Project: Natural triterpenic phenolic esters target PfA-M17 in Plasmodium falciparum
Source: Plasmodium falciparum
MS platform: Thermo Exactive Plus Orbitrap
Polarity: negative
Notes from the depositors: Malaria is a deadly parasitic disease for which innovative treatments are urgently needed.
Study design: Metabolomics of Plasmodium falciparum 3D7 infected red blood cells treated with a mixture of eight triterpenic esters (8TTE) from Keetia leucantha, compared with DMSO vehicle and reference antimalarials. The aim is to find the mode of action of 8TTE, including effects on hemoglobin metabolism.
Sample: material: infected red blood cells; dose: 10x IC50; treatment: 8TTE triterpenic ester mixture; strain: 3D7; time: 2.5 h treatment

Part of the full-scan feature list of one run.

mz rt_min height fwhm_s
141.016 4.13 2.4e6 9
133.033 4.14 3.4e6 4
141.016 4.15 2.4e6 2
132.031 4.15 1.2e6 3
132.033 4.15 4.8e5 3
88.040 4.16 2.2e6 6
132.032 4.17 4.7e5 6
137.040 4.18 2.4e6 7
171.040 4.18 1.4e6 14
141.016 4.19 2.9e6 2
214.032 4.19 1.7e6 18
189.051 4.19 1.0e6 14
141.016 4.21 3.1e6 2
133.033 4.21 1.9e6 6
146.045 4.21 1.7e6 14
116.928 4.25 8.1e5 11
146.045 4.26 1.7e6 16
174.956 4.29 4.9e5 19
116.928 4.32 8.0e5 7
228.062 4.33 1.5e6 15
219.061 4.33 5.6e5 17
246.072 4.34 4.5e6 15
341.145 4.34 8.9e5 7
268.054 4.35 5.5e5 14
116.928 4.41 7.5e5 3
87.045 4.44 4.0e6 15
303.093 4.45 7.1e5 16
116.928 4.46 7.9e5 3
174.956 4.46 4.8e5 34
116.928 4.49 7.8e5 4
146.045 4.50 1.1e6 5
87.045 4.51 3.8e6 3
132.030 4.51 2.0e6 5
96.969 4.53 6.6e5 29
87.045 4.54 4.2e6 5
155.001 4.55 7.9e5 69
360.115 4.57 1.5e6 20
116.928 4.57 7.8e5 10
96.969 4.58 7.2e5 3
87.045 4.62 4.3e6 3
87.045 4.64 4.3e6 3
96.969 4.64 7.4e5 5
132.030 4.65 1.3e6 4
87.045 4.73 4.1e6 7
87.045 4.76 4.2e6 6
87.045 4.77 4.0e6 3
116.928 4.77 7.9e5 19
233.077 4.79 1.8e6 16
96.969 4.79 7.7e5 16
260.088 4.81 5.6e5 21
203.067 4.82 5.2e5 18
87.045 4.90 4.0e6 4
87.045 4.95 4.5e6 4
96.969 4.96 7.3e5 3
201.025 4.98 5.9e5 50
87.045 4.99 4.3e6 3
217.002 5.04 2.6e6 64
116.928 5.04 7.3e5 17
201.025 5.04 6.9e5 17
223.019 5.04 6.7e5 62
231.098 5.04 5.9e5 11
174.956 5.04 5.0e5 49
418.831 5.04 4.7e5 116
333.058 5.09 1.9e6 11
165.040 5.11 1.2e6 8
290.098 5.12 2.4e6 13
192.033 5.17 1.7e6 5
272.088 5.19 1.7e6 13
261.058 5.20 4.7e5 6
258.037 5.22 2.6e6 13
323.014 5.23 8.3e5 10
203.066 5.25 4.5e5 7
135.029 5.30 2.1e6 2
165.040 5.30 6.1e5 3
277.053 5.31 2.9e6 8
437.068 5.31 1.7e6 6
413.090 5.32 1.6e6 5
135.029 5.33 3.9e6 5
165.040 5.33 7.1e5 4
135.029 5.35 3.9e6 3
475.123 5.36 4.8e5 5
179.055 5.37 7.0e5 17
116.928 5.38 6.2e5 9
274.103 5.39 7.1e5 6
176.056 5.43 1.4e6 6
336.086 5.44 5.1e5 6
272.053 5.46 7.1e5 13
269.075 5.49 6.9e5 6
116.928 5.58 6.9e5 15
267.071 5.63 3.2e6 9
116.928 5.75 6.8e5 11
547.119 5.82 1.4e6 34
223.019 5.82 7.2e5 46
116.928 5.90 6.6e5 23
201.025 5.96 6.4e5 57
249.977 5.97 6.0e5 153
232.974 6.00 1.5e6 67
158.118 6.02 4.4e5 119
87.045 6.05 3.4e6 3
155.001 6.10 8.0e5 89
87.045 6.12 3.7e6 11
141.016 6.16 3.7e6 9
245.042 6.16 1.0e6 10
176.056 6.17 4.6e5 13
165.074 6.18 3.7e6 2
260.058 6.20 5.3e5 10
246.074 6.22 2.1e6 11
147.045 6.22 7.1e5 8
329.149 6.22 5.5e5 7
351.131 6.23 6.6e5 7
176.056 6.24 5.3e5 40
247.092 6.27 2.4e6 56
87.045 6.28 3.7e6 7
116.928 6.34 4.9e5 10
141.016 6.37 3.9e6 4
267.072 6.40 2.4e6 6
211.000 6.44 5.2e5 18
141.016 6.45 4.0e6 9
87.045 6.46 4.0e6 11
96.969 6.48 4.9e5 4
87.045 6.53 3.7e6 3
87.045 6.57 4.0e6 2
141.016 6.58 4.1e6 11
87.045 6.59 4.4e6 10
96.969 6.62 5.8e5 7
467.033 6.65 1.4e6 12
96.969 6.67 8.9e5 2
96.969 6.73 3.6e6 4
141.016 6.75 3.9e6 13
304.114 6.76 1.4e6 17
158.118 6.77 7.6e5 38
543.028 6.79 6.3e5 9
160.935 6.79 4.6e5 21
140.976 6.81 1.4e6 4
178.972 6.84 2.6e6 9
98.973 6.84 5.3e5 4
216.927 6.86 1.7e6 8
174.946 6.86 9.4e5 15
196.894 6.87 7.8e5 4
314.904 6.88 1.1e6 9
116.928 6.88 1.0e6 20
345.069 6.88 9.9e5 12
412.881 6.88 9.7e5 9
220.942 6.88 7.6e5 5
510.857 6.89 5.9e5 9
196.894 6.90 7.5e5 13
206.085 6.91 1.0e6 5
139.980 6.91 6.4e5 7
116.928 6.93 1.1e6 24
220.942 6.93 9.9e5 6
194.870 6.93 5.0e5 3
140.976 6.93 3.4e6 8
194.940 6.94 2.0e6 3
158.925 6.96 8.0e5 5
292.912 6.97 1.3e6 19
292.909 6.97 5.1e5 19
176.056 7.01 7.1e5 19
402.090 7.01 6.7e5 15
194.916 7.03 7.4e5 9
194.974 7.03 7.0e5 7
194.928 7.03 6.9e5 11
194.933 7.04 4.6e5 20
96.976 7.05 4.1e6 4
588.856 7.05 4.3e5 13
392.903 7.06 2.0e6 23
300.908 7.06 5.5e5 24
782.804 7.07 4.7e5 19
158.925 7.08 1.6e6 7
194.558 7.08 7.2e5 14
195.332 7.08 4.4e5 9
390.885 7.10 4.2e5 14
139.980 7.11 1.5e6 29
398.884 7.11 5.1e5 26
292.915 7.12 2.0e6 20
537.737 7.12 6.9e5 17
490.879 7.12 6.4e5 23
293.059 7.12 5.2e5 20
684.828 7.13 2.3e6 21
158.925 7.13 1.8e6 10
293.926 7.13 1.2e6 23
245.042 7.13 7.3e5 17
194.926 7.15 2.0e6 3
292.886 7.15 6.3e5 2
176.918 7.15 5.5e5 3
292.785 7.15 5.2e5 16
122.965 7.16 1.6e6 16
195.020 7.16 1.5e6 9
194.966 7.17 1.0e6 9
176.939 7.19 2.1e6 13
176.940 7.19 1.6e6 3
176.941 7.19 5.8e5 2
96.962 7.22 3.6e6 3
96.996 7.22 1.8e6 2
96.972 7.22 1.5e6 5
96.974 7.22 1.2e6 4
96.976 7.23 2.4e6 4
292.915 7.23 1.7e6 5
496.861 7.23 5.0e5 29
194.951 7.24 2.4e6 6
220.942 7.24 1.5e6 19
194.952 7.24 1.4e6 6
178.939 7.25 1.8e6 11
194.930 7.26 5.5e5 18
194.966 7.29 7.8e5 5
132.946 7.30 6.9e5 25
220.942 7.30 1.3e6 4
89.024 7.31 7.0e5 8
156.990 7.32 1.4e6 3
122.965 7.32 1.4e6 12
178.972 7.32 9.9e5 5
177.040 7.32 9.6e5 5
412.881 7.33 9.8e5 13
116.928 7.33 9.8e5 6
292.915 7.33 5.9e5 3
132.946 7.33 5.4e5 7
166.972 7.33 4.5e5 9
510.857 7.34 5.5e5 14
194.965 7.34 4.4e5 3
650.928 7.36 7.2e5 5
552.951 7.37 1.9e6 5
204.123 7.37 8.9e5 6
140.986 7.37 4.6e5 7
153.103 7.38 5.6e5 7
519.050 7.39 2.3e6 5
617.027 7.39 4.4e5 5
261.027 7.41 2.6e6 13
196.950 7.41 1.1e6 5
429.056 7.42 1.4e6 5
288.217 7.42 6.4e5 5
89.024 7.43 7.0e5 8
141.016 7.44 3.4e6 5
304.229 7.44 1.1e6 5
314.904 7.44 8.6e5 11
217.002 7.44 7.8e5 5
150.055 7.44 7.0e5 5
372.080 7.45 8.4e5 6
110.975 7.45 8.0e5 11
208.952 7.45 6.0e5 8
130.944 7.45 4.5e5 14
177.040 7.46 2.4e6 8
155.001 7.46 7.2e5 5
280.238 7.49 4.0e6 3
275.196 7.49 1.6e6 2
119.034 7.49 1.6e6 6
344.243 7.49 1.1e6 4
172.134 7.49 9.7e5 5
219.086 7.49 9.3e5 4
218.102 7.49 8.9e5 4
221.102 7.49 6.6e5 3
332.243 7.49 6.4e5 3
203.092 7.49 6.2e5 5
235.118 7.49 6.2e5 3
272.186 7.49 5.9e5 5
331.259 7.49 5.5e5 3
174.113 7.49 5.4e5 5
229.191 7.49 5.3e5 4
159.066 7.49 5.0e5 4
423.028 7.49 5.0e5 5
193.035 7.50 3.5e6 14
103.040 7.50 3.3e6 4
89.024 7.50 2.5e6 4
345.274 7.50 1.5e6 3
236.077 7.50 1.2e6 8
327.168 7.50 1.2e6 2
202.144 7.50 1.1e6 4
140.986 7.50 1.1e6 10
101.024 7.50 1.1e6 3
273.217 7.50 9.7e5 4
310.201 7.50 9.3e5 4
158.118 7.50 9.1e5 4
348.193 7.50 7.4e5 2
290.196 7.50 5.9e5 5
158.082 7.50 5.0e5 3
228.159 7.50 5.0e5 4
142.972 7.50 4.7e5 4
127.040 7.50 4.4e5 3
285.254 7.50 4.4e5 3
274.103 7.51 4.5e6 6
216.927 7.51 2.6e6 3
387.009 7.51 1.7e6 4
155.001 7.51 1.5e6 5
402.090 7.51 1.5e6 3
174.956 7.51 1.1e6 4
320.198 7.51 1.1e6 3
349.053 7.51 7.0e5 5
164.956 7.51 6.2e5 2
211.000 7.51 6.2e5 4
127.001 7.51 5.9e5 4
321.194 7.51 5.0e5 3
201.016 7.51 4.7e5 2
198.917 7.51 4.4e5 2
132.946 7.52 3.8e6 2
321.230 7.52 2.0e6 3
154.928 7.52 2.0e6 5
316.215 7.52 1.2e6 4
322.170 7.52 1.0e6 2
211.073 7.52 1.0e6 4
308.199 7.52 8.3e5 3
156.925 7.52 6.6e5 5
324.167 7.52 5.8e5 2
266.152 7.52 4.8e5 4
250.157 7.53 1.9e6 3
284.154 7.53 1.9e6 3
249.173 7.53 1.5e6 4
286.134 7.53 1.1e6 3
195.042 7.53 5.7e5 5
197.058 7.53 4.6e5 4
216.092 7.54 2.0e6 4
122.975 7.54 8.3e5 9
214.113 7.54 6.9e5 4
116.972 7.54 6.9e5 4
270.139 7.54 6.7e5 3
134.943 7.56 1.7e6 7
134.894 7.56 1.3e6 4
325.114 7.56 1.3e6 5
204.091 7.56 1.0e6 32
326.987 7.56 7.0e5 5
132.946 7.57 4.7e6 4
229.011 7.57 4.2e6 5
87.045 7.57 4.1e6 4
197.807 7.57 3.9e6 5
195.810 7.57 3.1e6 5
92.928 7.57 8.3e5 6
326.064 7.60 8.8e5 6
272.088 7.60 7.2e5 5
87.045 7.62 4.1e6 5
146.045 7.66 2.2e6 2
268.982 7.67 1.1e6 5
87.045 7.68 3.4e6 2
343.019 7.68 9.6e5 4
206.982 7.68 9.4e5 5
172.009 7.68 8.9e5 5
147.049 7.69 4.3e5 5
87.045 7.71 3.6e6 3
290.087 7.73 7.0e5 8
89.024 7.75 1.6e6 2
257.163 7.79 3.2e6 16
132.946 7.79 1.5e6 7
233.077 7.82 1.4e6 5
203.066 7.83 8.3e5 3
157.025 7.85 2.0e6 5
125.001 7.86 1.9e6 5
96.969 7.88 2.7e6 4
128.035 7.89 1.4e6 2
141.016 7.90 1.3e6 2
197.807 7.91 2.9e6 4
125.001 7.91 2.6e6 4
195.810 7.91 2.2e6 4
144.030 7.91 1.9e6 2
199.804 7.91 1.3e6 5
146.982 7.91 8.2e5 4
141.016 7.92 3.5e6 2
126.019 7.92 2.6e6 2
132.946 7.92 2.1e6 4
194.946 7.92 1.0e6 8
134.943 7.92 6.9e5 30
122.975 7.92 6.6e5 12
94.980 7.92 4.4e5 4
187.000 7.92 4.3e5 4
155.001 7.93 2.5e6 15
134.894 7.93 1.0e6 4
103.040 7.93 7.1e5 6
129.038 7.94 4.4e6 3
145.033 7.95 7.9e5 6
180.006 7.96 1.1e6 5
226.011 7.96 7.9e5 5
257.077 7.96 5.1e5 3
185.993 7.97 7.5e5 5
210.037 7.97 5.5e5 5
119.034 7.98 7.7e5 105
325.114 8.00 4.3e5 7
229.011 8.03 4.7e6 16
110.985 8.03 2.1e6 2
246.977 8.04 1.1e6 8
370.009 8.04 8.1e5 8
334.032 8.05 3.2e6 7
211.000 8.05 1.5e6 8
290.042 8.05 5.3e5 7
287.051 8.07 1.5e6 5
156.990 8.08 5.2e5 10
110.985 8.09 4.5e6 4
146.961 8.10 7.1e5 8
168.943 8.11 6.0e5 9
289.032 8.12 1.6e6 14
321.230 8.12 7.7e5 34
265.168 8.12 7.0e5 50
203.067 8.12 4.3e5 5
250.157 8.12 4.2e5 36
267.065 8.13 2.1e6 12
103.040 8.15 2.4e6 4
284.154 8.17 8.1e5 49
218.089 8.19 2.0e6 24
156.925 8.21 4.7e5 65
249.054 8.22 8.1e5 5
89.024 8.23 4.1e6 3
103.040 8.23 3.3e6 9
216.092 8.23 3.0e6 36
116.972 8.23 1.8e6 27
154.928 8.23 1.5e6 32
195.042 8.24 1.9e6 66
